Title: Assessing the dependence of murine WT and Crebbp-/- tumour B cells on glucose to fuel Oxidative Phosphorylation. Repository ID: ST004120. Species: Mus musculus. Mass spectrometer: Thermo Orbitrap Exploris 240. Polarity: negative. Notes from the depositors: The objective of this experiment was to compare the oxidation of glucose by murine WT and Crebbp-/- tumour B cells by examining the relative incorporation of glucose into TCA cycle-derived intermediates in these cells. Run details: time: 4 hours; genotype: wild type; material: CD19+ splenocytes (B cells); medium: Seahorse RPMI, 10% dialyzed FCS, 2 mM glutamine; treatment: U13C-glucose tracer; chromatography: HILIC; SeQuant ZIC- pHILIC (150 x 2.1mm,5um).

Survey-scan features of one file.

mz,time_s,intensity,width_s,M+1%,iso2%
273.883,763,9.7e4,6,-,-
165.058,763,8.1e4,18,-,-
196.904,763,6.9e4,16,-,-
350.860,763,6.7e4,9,-,-
196.895,763,4.8e4,8,-,-
274.881,763,4.2e4,13,-,-
81.046,768,5.4e5,83,-,-
174.955,769,8.9e4,150,-,-
91.022,773,4.9e5,35,-,-
165.058,775,7.8e4,42,-,-
162.960,776,8.4e4,38,-,-
195.906,777,5.9e5,4,-,-
272.883,777,4.0e5,4,-,-
117.929,777,3.3e5,4,-,-
192.911,777,2.1e5,4,-,-
114.934,777,1.6e5,4,-,-
273.883,777,9.4e4,6,-,-
196.903,777,7.6e4,4,-,-
238.128,779,5.7e4,254,-,-
268.071,779,5.1e4,219,-,-
581.262,780,3.4e4,279,-,-
73.030,781,4.0e5,25,-,-
74.994,781,8.2e4,269,-,-
188.954,786,3.0e4,119,-,-
91.022,790,4.8e5,15,-,-
305.994,790,6.1e4,201,-,-
240.022,791,5.3e4,219,-,-
117.929,793,2.6e5,4,-,-
114.934,793,1.2e5,4,-,-
118.927,793,7.5e4,8,-,-
118.918,793,5.9e4,4,-,-
162.960,794,7.9e4,12,-,-
580.258,797,1.2e5,292,-,-
266.038,798,4.5e4,220,-,-
91.022,800,4.7e5,11,-,-
240.143,806,3.2e4,248,-,-
91.022,807,4.9e5,15,-,-
162.960,808,8.2e4,22,-,-
234.926,808,4.0e4,144,-,-
272.883,815,4.6e5,4,-,-
117.929,815,2.7e5,4,-,-
192.911,815,2.1e5,4,-,-
114.934,815,1.3e5,4,-,-
196.903,815,9.5e4,5,-,-
273.883,815,8.2e4,4,-,-
118.927,815,5.8e4,7,-,-
118.918,815,5.6e4,4,-,-
196.905,815,5.5e4,5,-,-
430.873,818,3.1e4,36,-,-
312.903,820,4.0e4,156,-,-
195.906,823,5.3e5,4,-,-
272.883,823,3.8e5,4,-,-
117.929,823,2.1e5,4,-,-
192.911,823,1.5e5,5,-,-
196.903,823,7.8e4,4,-,-
114.934,823,7.2e4,4,-,-
118.927,823,5.0e4,7,-,-
91.022,827,4.8e5,18,-,-
408.891,827,4.2e4,135,-,-
168.961,828,3.5e4,101,-,-
90.971,830,3.4e5,298,-,-
272.883,830,2.6e5,4,-,-
192.912,830,1.3e5,4,-,-
196.903,830,6.1e4,11,-,-
165.058,830,7.3e4,32,-,-
140.966,830,4.4e4,217,-,-
328.925,831,1.6e5,123,-,-
406.902,834,1.3e5,107,-,-
73.030,839,4.0e5,11,-,-
250.948,839,2.1e5,120,-,-
314.886,841,8.4e4,117,-,-
114.934,842,5.7e4,4,-,-
206.047,843,2.0e5,269,-,-
91.022,844,4.8e5,11,-,-
256.891,844,3.2e4,130,-,-
162.960,845,1.0e5,23,-,-
272.883,847,4.1e5,7,-,-
192.911,847,2.0e5,6,-,-
273.883,848,7.1e4,8,-,-
196.910,848,5.4e4,9,-,-
117.929,850,4.3e5,4,-,-
123.946,850,3.5e5,5,-,-
114.934,850,1.9e5,6,-,-
118.918,850,9.5e4,6,-,-
196.905,850,4.6e4,5,-,-
473.283,850,4.2e4,6,-,-
165.058,851,7.2e4,13,-,-
162.960,852,1.2e5,4,-,-
91.022,858,5.2e5,18,-,-
73.030,858,3.9e5,11,-,-
332.896,861,4.0e4,104,-,-
195.906,862,4.0e5,4,-,-
117.929,862,2.8e5,4,-,-
272.883,862,1.9e5,4,-,-
192.911,862,1.2e5,4,-,-
114.934,862,1.2e5,6,-,-
118.918,862,7.3e4,4,-,-
196.905,862,3.5e4,8,-,-
154.960,865,5.1e4,123,-,-
156.943,866,1.5e5,215,-,-
